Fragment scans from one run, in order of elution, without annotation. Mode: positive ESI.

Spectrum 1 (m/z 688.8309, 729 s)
[
688.8297: 100.0
392.3820: 47.2
394.3804: 18.3
393.3852: 12.5
120.0992: 9.0
356.3883: 5.7
308.3215: 3.3
408.3838: 2.8
296.2885: 2.7
310.3160: 2.4
686.8743: 2.1
410.3950: 2.0
138.1187: 2.0
125.0795: 1.7
395.3872: 1.7
295.2856: 1.7
309.3210: 1.7
357.3914: 1.6
408.3322: 1.5
268.3109: 1.5
531.5797: 1.5
615.7241: 1.3
]

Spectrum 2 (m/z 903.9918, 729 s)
[
903.9894: 100.0
565.5134: 42.1
625.5632: 41.5
538.5109: 38.1
537.5043: 22.0
539.5189: 21.6
885.9652: 20.8
607.5422: 17.6
521.5019: 15.8
503.4813: 14.9
626.5693: 13.6
886.9749: 12.9
504.4821: 9.6
566.5145: 9.4
531.4922: 8.9
825.9321: 8.3
494.5083: 7.7
606.5459: 7.6
608.5390: 7.5
504.4901: 7.3
901.9612: 7.3
567.5227: 7.2
]

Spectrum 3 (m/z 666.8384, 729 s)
[
388.4088: 100.0
121.1591: 53.1
390.4066: 46.2
666.8382: 43.3
286.3291: 40.6
219.2794: 30.2
389.4109: 26.3
107.1364: 22.0
288.3257: 16.3
163.1878: 13.6
168.2158: 13.2
121.1404: 12.7
177.2124: 12.5
564.7548: 12.0
391.4121: 11.7
135.1805: 11.0
201.2583: 10.5
289.3292: 10.1
161.2053: 10.0
128.1679: 9.6
566.7520: 9.4
287.3285: 9.1
]

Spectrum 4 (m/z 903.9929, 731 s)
[
903.9918: 100.0
625.5643: 44.2
565.5121: 44.1
537.5047: 27.9
566.5147: 27.7
538.5121: 25.2
503.4836: 19.4
521.5032: 17.7
539.5191: 16.7
581.5490: 16.3
607.5414: 14.9
885.9761: 14.7
886.9818: 10.8
626.5627: 10.3
624.5605: 10.0
548.4979: 9.3
522.5066: 7.4
567.5240: 7.4
825.9300: 7.2
540.5196: 6.8
504.4914: 6.4
625.4943: 6.2
]

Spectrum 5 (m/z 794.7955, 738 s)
[
794.7961: 100.0
150.1303: 8.4
117.0978: 7.8
171.1830: 7.6
237.2126: 7.6
177.0937: 7.1
180.0854: 7.1
477.4238: 7.1
621.5903: 7.1
362.3304: 6.7
498.4343: 6.7
]

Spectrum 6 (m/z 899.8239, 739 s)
[
625.4130: 100.0
538.3837: 72.2
883.7563: 65.1
566.3869: 54.0
823.7115: 52.0
565.3778: 42.5
851.7209: 40.9
591.4006: 35.7
885.7620: 32.2
607.3941: 31.0
531.3660: 29.8
581.4163: 29.0
521.3731: 28.6
884.7570: 27.0
853.7171: 26.6
504.3615: 25.0
606.3953: 23.0
539.3990: 22.2
537.3723: 21.8
824.7248: 21.0
537.4224: 18.2
503.3654: 17.1
]

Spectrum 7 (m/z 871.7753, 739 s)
[
593.4122: 100.0
871.7766: 65.4
592.4039: 51.5
594.4149: 42.8
533.3785: 42.4
534.3806: 13.3
595.4199: 8.5
535.3822: 5.4
476.4185: 4.3
520.3684: 3.5
565.4193: 3.5
593.3055: 3.4
594.3144: 3.3
519.3554: 2.9
459.3253: 2.8
560.3683: 2.4
869.7731: 2.4
595.3657: 2.3
521.3781: 2.1
596.4086: 2.1
]

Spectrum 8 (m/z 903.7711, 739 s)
[
903.7705: 100.0
901.7614: 65.7
625.4090: 34.8
565.3730: 34.0
538.3789: 33.3
607.3934: 26.0
503.3644: 25.3
883.7419: 23.3
591.4013: 20.7
823.7057: 20.7
824.7028: 18.6
884.7405: 17.5
626.4130: 16.6
851.7062: 16.5
539.3848: 14.1
592.4005: 13.9
608.3996: 13.7
885.7543: 11.9
537.3691: 11.5
566.3751: 11.2
559.3647: 10.5
852.7180: 10.2
]

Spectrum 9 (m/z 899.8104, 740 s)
[
565.3774: 100.0
625.4100: 96.1
883.7429: 84.0
607.3945: 57.6
566.3820: 53.3
851.7064: 44.8
537.3637: 37.7
503.3586: 32.7
823.7078: 31.5
531.3523: 27.2
885.7469: 26.5
521.3760: 26.1
547.3562: 26.1
884.7448: 25.3
538.3802: 24.5
886.7762: 24.5
539.3849: 24.1
580.4425: 23.7
559.3632: 23.0
608.4031: 23.0
622.4462: 23.0
623.3971: 22.6
]

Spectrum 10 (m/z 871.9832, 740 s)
[
593.5532: 100.0
871.9824: 70.4
533.5042: 47.4
592.5452: 40.9
594.5566: 28.9
534.5063: 12.8
595.5591: 6.9
535.5110: 2.8
459.4321: 2.4
]

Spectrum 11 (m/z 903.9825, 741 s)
[
903.9788: 100.0
625.5569: 81.5
538.5082: 73.6
565.5072: 70.5
667.6232: 47.4
503.4786: 45.1
566.5104: 42.2
580.5734: 39.5
626.5591: 38.7
607.5375: 35.4
901.9697: 35.1
537.4948: 29.3
591.5305: 28.5
531.4851: 26.2
581.5446: 24.1
581.5838: 21.4
539.5156: 18.9
649.6056: 18.7
521.4930: 15.8
851.9128: 15.2
608.5403: 14.8
885.9838: 14.6
]

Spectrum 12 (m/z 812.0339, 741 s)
[
812.0345: 100.0
388.4260: 89.3
535.5206: 62.5
515.5853: 58.3
276.3214: 34.7
534.5119: 32.9
403.4805: 25.2
516.5927: 21.4
389.4315: 18.1
536.5245: 16.9
385.4597: 10.9
404.4824: 9.4
277.3276: 7.4
263.2842: 6.9
684.8733: 6.9
390.4366: 6.8
391.4465: 6.5
685.8673: 6.5
370.4087: 6.2
390.4055: 5.7
462.4479: 5.6
515.6721: 5.6
]

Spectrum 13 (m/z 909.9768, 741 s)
[
631.5474: 100.0
909.9740: 69.8
632.5528: 43.8
537.4748: 35.0
555.4982: 24.9
587.5391: 24.7
581.4855: 23.9
538.4762: 21.0
556.4932: 16.8
633.5526: 16.1
582.4940: 14.8
504.4875: 13.3
905.9890: 13.1
613.5235: 12.0
588.5415: 11.5
557.4932: 11.1
580.5491: 9.4
599.5026: 9.0
558.4819: 8.5
505.4918: 8.3
591.5493: 8.0
669.6212: 8.0
]

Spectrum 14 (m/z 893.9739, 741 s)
[
539.4940: 100.0
540.4969: 43.5
611.5626: 39.1
893.9686: 33.6
610.5583: 25.9
889.9891: 24.6
550.5080: 19.0
890.9924: 17.8
593.5433: 17.4
592.5396: 16.9
609.5496: 15.0
551.5125: 12.3
533.4982: 11.8
591.5399: 11.7
541.4944: 9.2
532.4932: 9.0
612.5633: 8.6
594.5421: 8.4
549.5049: 7.8
493.5928: 7.4
531.4913: 7.1
552.5074: 6.8
]

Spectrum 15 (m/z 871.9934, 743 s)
[
871.9929: 100.0
593.5605: 97.1
533.5103: 52.9
592.5520: 45.6
594.5639: 35.8
534.5133: 16.6
595.5670: 5.2
535.5162: 2.4
]

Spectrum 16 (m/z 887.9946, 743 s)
[
591.5425: 100.0
887.9916: 97.4
609.5616: 79.5
549.5111: 37.7
592.5469: 37.3
610.5629: 34.7
608.5523: 34.0
531.4928: 22.0
559.5016: 20.3
550.5169: 13.6
548.5026: 13.1
532.4954: 8.7
593.5507: 8.1
536.4988: 7.8
560.5035: 7.0
611.5691: 6.8
515.4884: 5.6
521.5055: 4.5
870.9829: 4.5
533.5054: 4.4
590.5399: 4.4
516.4951: 4.2
]

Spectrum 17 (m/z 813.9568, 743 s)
[
535.5256: 100.0
813.9576: 55.8
388.4305: 36.8
812.0385: 36.5
534.5177: 35.0
536.5288: 34.4
515.5907: 15.4
389.4329: 13.1
276.3242: 12.2
537.5323: 7.9
403.4868: 7.0
385.4644: 5.4
390.4412: 5.2
684.8773: 4.6
538.5145: 4.4
388.3689: 3.9
350.0434: 3.8
516.5864: 3.6
533.4999: 3.6
263.2885: 3.5
447.4240: 3.4
508.5320: 3.3
]

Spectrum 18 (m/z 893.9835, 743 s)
[
539.4991: 100.0
540.5029: 52.6
893.9826: 40.2
889.9986: 14.2
541.5035: 12.2
610.5667: 9.8
592.5458: 8.8
890.9984: 7.4
593.5479: 6.2
615.5512: 6.2
609.5620: 5.4
542.4899: 4.9
532.4922: 4.4
551.5164: 4.4
611.5654: 4.2
612.5494: 4.2
560.4982: 3.8
533.4980: 3.7
539.3925: 3.6
549.5108: 3.4
538.4929: 3.3
494.5957: 3.1
]

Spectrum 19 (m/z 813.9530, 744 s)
[
535.5228: 100.0
813.9531: 74.3
534.5149: 45.7
536.5272: 40.7
812.0337: 12.5
388.4285: 8.9
537.5296: 8.2
515.5976: 5.4
153.1263: 3.7
276.3278: 3.6
535.6149: 3.6
277.3254: 3.5
507.5128: 3.4
389.4283: 2.9
462.4623: 2.9
534.2126: 2.8
519.4854: 2.7
263.3019: 2.6
403.4728: 2.6
489.4918: 2.6
461.4577: 2.5
533.5060: 2.5
]

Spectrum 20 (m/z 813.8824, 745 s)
[
535.4770: 100.0
813.8818: 53.5
536.4799: 39.2
534.4672: 38.5
537.4835: 6.5
461.4123: 4.2
388.3957: 3.9
462.4198: 3.6
811.9772: 3.4
507.4666: 3.4
463.4243: 2.5
533.4600: 2.3
389.3958: 2.1
447.3905: 2.1
535.6204: 2.1
489.4601: 2.0
]

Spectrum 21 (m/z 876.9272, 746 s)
[
872.9142: 100.0
873.9171: 72.5
594.5071: 36.1
593.5035: 28.6
874.9197: 22.6
595.5104: 14.4
534.4628: 12.7
871.9084: 9.5
533.4586: 9.4
592.4969: 6.9
535.4664: 5.5
596.5180: 2.2
]

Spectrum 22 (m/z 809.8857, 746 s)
[
535.4764: 100.0
534.4683: 43.4
536.4811: 21.7
461.4068: 9.6
388.3960: 9.4
462.4168: 6.6
533.4517: 6.3
536.4175: 5.4
447.3854: 4.8
535.6033: 4.6
517.4547: 4.3
184.1440: 4.2
175.1743: 4.1
806.8536: 3.6
515.5513: 3.3
390.4157: 2.9
435.4316: 2.7
490.4608: 2.7
507.4257: 2.6
]

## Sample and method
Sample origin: Alcyonacea (coral)
Acquired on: maXis 4G
Preparation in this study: Extracts analysed on a maXis 4G Q-TOF mass spectrometer.
Material: coral extract
Method: maXis 4G, LC-MS/MS
Title: SIO coral
